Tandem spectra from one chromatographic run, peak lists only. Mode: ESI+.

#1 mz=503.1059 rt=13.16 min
mass | I
73.0474 | 378
91.0579 | 90
147.0136 | 57
149.0446 | 911
157.0832 | 316
167.0552 | 367
221.0843 | 65
239.0951 | 185
281.0509 | 483
299.0609 | 1000
300.0627 | 83
308.1144 | 51
344.9743 | 364
359.0281 | 69

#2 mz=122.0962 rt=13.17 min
mass | I
53.6759 | 37
62.6724 | 45
72.9202 | 46
95.1785 | 53
108.6469 | 55
122.0962 | 1000

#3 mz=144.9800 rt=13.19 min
mass | I
62.9297 | 235
103.9557 | 1000
121.9661 | 871
131.9619 | 53

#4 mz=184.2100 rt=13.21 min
mass | I
69.0453 | 237
75.0266 | 310
83.0859 | 41
93.0369 | 122
143.0632 | 782
167.0994 | 1000
169.0786 | 104

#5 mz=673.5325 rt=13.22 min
mass | I
75.0265 | 1000
93.0370 | 269
117.0731 | 426
286.2197 | 78
304.2295 | 245
328.2639 | 59
455.7525 | 60
462.2287 | 51
463.4843 | 69

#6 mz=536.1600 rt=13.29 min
mass | I
73.0473 | 203
91.0577 | 77
149.0444 | 459
167.0549 | 217
221.0838 | 82
223.0629 | 83
239.0941 | 73
281.0501 | 460
282.0505 | 71
299.0607 | 1000
300.0609 | 150
344.9746 | 216
359.0266 | 96
415.0356 | 96

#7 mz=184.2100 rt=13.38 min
mass | I
69.0453 | 337
75.0265 | 335
93.0369 | 144
143.0632 | 982
167.0994 | 1000
169.0795 | 81

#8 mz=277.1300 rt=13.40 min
mass | I
115.0391 | 128
129.0185 | 140
157.0490 | 1000

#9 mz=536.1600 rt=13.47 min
mass | I
73.0473 | 182
91.0574 | 71
149.0445 | 463
167.0549 | 205
221.0849 | 67
223.0623 | 69
239.0948 | 68
281.0500 | 471
282.0520 | 49
299.0608 | 1000
300.0613 | 125
344.9742 | 210
359.0259 | 117
415.0362 | 101

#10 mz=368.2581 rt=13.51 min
mass | I
186.2220 | 103
301.1411 | 93
328.2666 | 220
338.3401 | 1000
339.3429 | 238
346.2742 | 164
360.3229 | 116
368.2569 | 203

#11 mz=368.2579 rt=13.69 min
mass | I
72.9187 | 72
114.0914 | 85
149.0231 | 140
185.1115 | 111
186.2216 | 167
201.0853 | 68
225.2765 | 81
231.0362 | 70
301.1411 | 81
328.2646 | 647
338.3410 | 955
339.3455 | 281
346.2757 | 475
368.2567 | 1000

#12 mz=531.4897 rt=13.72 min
mass | I
63.9894 | 60
75.0266 | 130
88.9977 | 64
90.0234 | 80
113.9393 | 96
117.0733 | 73
185.1133 | 132
186.2209 | 1000
310.3517 | 74
322.2850 | 72
461.4416 | 81
526.5407 | 84

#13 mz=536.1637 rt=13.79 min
mass | I
73.0474 | 125
91.0579 | 48
149.0446 | 449
167.0551 | 200
221.0837 | 54
239.0954 | 51
281.0505 | 384
282.0496 | 47
299.0609 | 1000
300.0626 | 133
344.9740 | 226
359.0276 | 119
415.0360 | 102

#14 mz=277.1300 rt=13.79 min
mass | I
105.0186 | 43
115.0391 | 158
129.0181 | 135
133.0496 | 79
157.0493 | 1000

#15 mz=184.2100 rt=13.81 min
mass | I
69.0453 | 316
75.0266 | 345
93.0371 | 126
143.0633 | 898
167.0995 | 1000
169.0786 | 89

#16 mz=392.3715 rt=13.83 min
mass | I
57.0705 | 45
72.9204 | 47
75.0267 | 166
149.0229 | 1000
150.0268 | 80
186.2212 | 609
187.2249 | 63
304.2286 | 56
337.7401 | 40
376.2597 | 64

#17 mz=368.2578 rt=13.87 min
mass | I
90.0248 | 83
114.0683 | 73
114.9817 | 67
116.9923 | 78
279.0883 | 91
312.0572 | 99
368.2576 | 1000

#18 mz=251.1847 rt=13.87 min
mass | I
59.0499 | 533
64.0017 | 54
98.9845 | 144
149.0232 | 1000

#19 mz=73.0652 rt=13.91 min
mass | I
51.5025 | 160
53.4160 | 130
54.1021 | 125
62.4369 | 133
63.7201 | 138
68.8744 | 132
70.6835 | 142
73.0652 | 1000

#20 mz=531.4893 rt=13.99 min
mass | I
75.0266 | 135
183.1018 | 75
185.1144 | 436
186.2209 | 1000
268.9915 | 89
307.7458 | 87
311.2830 | 82
438.4641 | 95

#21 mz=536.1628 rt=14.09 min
mass | I
73.0472 | 195
91.0576 | 65
148.8156 | 58
149.0446 | 480
167.0554 | 193
221.0860 | 60
281.0506 | 408
299.0608 | 1000
300.0616 | 96
344.9756 | 270
415.0369 | 71
429.3795 | 55

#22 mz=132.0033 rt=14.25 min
mass | I
72.9376 | 150
78.9994 | 59
88.0046 | 1000
89.0022 | 453
90.9479 | 44
97.0097 | 534
98.0074 | 197
98.9615 | 59
100.0144 | 50
113.9636 | 128
115.9640 | 880
116.9729 | 52
117.9595 | 336

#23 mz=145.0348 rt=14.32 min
mass | I
62.9296 | 44
85.9459 | 103
100.1124 | 71
103.9559 | 221
104.0088 | 281
113.9640 | 43
121.9662 | 160
122.0191 | 1000
126.9718 | 220

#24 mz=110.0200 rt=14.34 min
mass | I
72.9377 | 189
77.9993 | 93
87.0044 | 1000
88.0046 | 226
90.9481 | 79
96.0096 | 122
97.0098 | 133

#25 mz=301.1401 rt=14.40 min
mass | I
113.9638 | 74
188.8769 | 129
206.8870 | 853
208.8823 | 310
218.8666 | 410
219.8974 | 204
224.8974 | 345
226.8932 | 187
236.8773 | 1000
237.9075 | 240
253.8815 | 69
254.8870 | 329
255.8817 | 61
301.1410 | 172

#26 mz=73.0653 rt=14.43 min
mass | I
51.2309 | 214
73.0654 | 1000

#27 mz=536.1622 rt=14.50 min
mass | I
73.0472 | 219
77.9214 | 50
113.9304 | 49
149.0450 | 326
167.0559 | 208
198.1398 | 56
280.8371 | 55
281.0508 | 386
299.0611 | 1000
300.0616 | 79
316.9325 | 54
325.2575 | 56
344.9759 | 121
415.0360 | 64

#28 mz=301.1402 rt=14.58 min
mass | I
189.0085 | 69
206.8873 | 626
208.8832 | 264
218.8672 | 360
219.8981 | 72
224.8977 | 323
226.8935 | 90
236.8775 | 1000
237.9092 | 208
250.8921 | 61
254.8877 | 491
255.8825 | 71
291.6866 | 67
301.1405 | 284

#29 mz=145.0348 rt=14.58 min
mass | I
81.0704 | 56
85.9457 | 82
97.0079 | 56
103.9556 | 121
104.0088 | 284
121.9661 | 71
122.0191 | 1000
126.9718 | 204

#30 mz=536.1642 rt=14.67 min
mass | I
73.0472 | 131
79.9216 | 60
90.0252 | 73
116.0630 | 68
149.0448 | 379
167.0545 | 128
214.8571 | 74
239.0956 | 76
281.0517 | 373
299.0611 | 1000
300.0614 | 133
326.2113 | 67
344.9752 | 133
503.7317 | 75

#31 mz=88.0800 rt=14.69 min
mass | I
56.9655 | 333
60.0814 | 217
70.0655 | 989
72.0448 | 1000

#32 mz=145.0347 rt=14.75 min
mass | I
78.9974 | 53
81.0704 | 58
85.9457 | 105
103.9558 | 106
104.0088 | 277
121.9664 | 57
122.0191 | 1000
126.9557 | 54
126.9716 | 193

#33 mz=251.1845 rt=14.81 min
mass | I
59.0498 | 415
98.9843 | 150
101.0598 | 106
120.0571 | 79
130.9662 | 111
149.0229 | 1000
194.9401 | 229
212.9513 | 84
228.9229 | 45

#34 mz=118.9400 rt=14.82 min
mass | I
72.9377 | 108
78.9974 | 104
90.9478 | 75
91.0545 | 1000
97.0081 | 123
102.0130 | 149

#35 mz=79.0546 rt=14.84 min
mass | I
52.6582 | 69
56.9653 | 71
61.0111 | 193
63.9984 | 1000
67.7629 | 78
79.0543 | 78

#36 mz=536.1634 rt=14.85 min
mass | I
51.0449 | 42
73.0474 | 78
90.0244 | 63
128.0827 | 58
149.0449 | 457
159.8223 | 60
166.9466 | 59
167.0553 | 247
281.0509 | 536
282.0517 | 76
299.0615 | 1000
344.9759 | 125
463.5339 | 71

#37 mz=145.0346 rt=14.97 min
mass | I
78.9974 | 55
81.0703 | 77
85.9458 | 104
103.9557 | 103
104.0088 | 296
122.0192 | 1000
126.9557 | 68
126.9717 | 223

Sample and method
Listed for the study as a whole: Bacteria, Fungi
Instrument: Q Exactive Plus
Study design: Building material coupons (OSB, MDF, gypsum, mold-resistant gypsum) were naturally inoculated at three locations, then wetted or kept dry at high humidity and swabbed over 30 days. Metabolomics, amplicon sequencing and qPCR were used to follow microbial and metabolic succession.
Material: building material coupon swab
Setting: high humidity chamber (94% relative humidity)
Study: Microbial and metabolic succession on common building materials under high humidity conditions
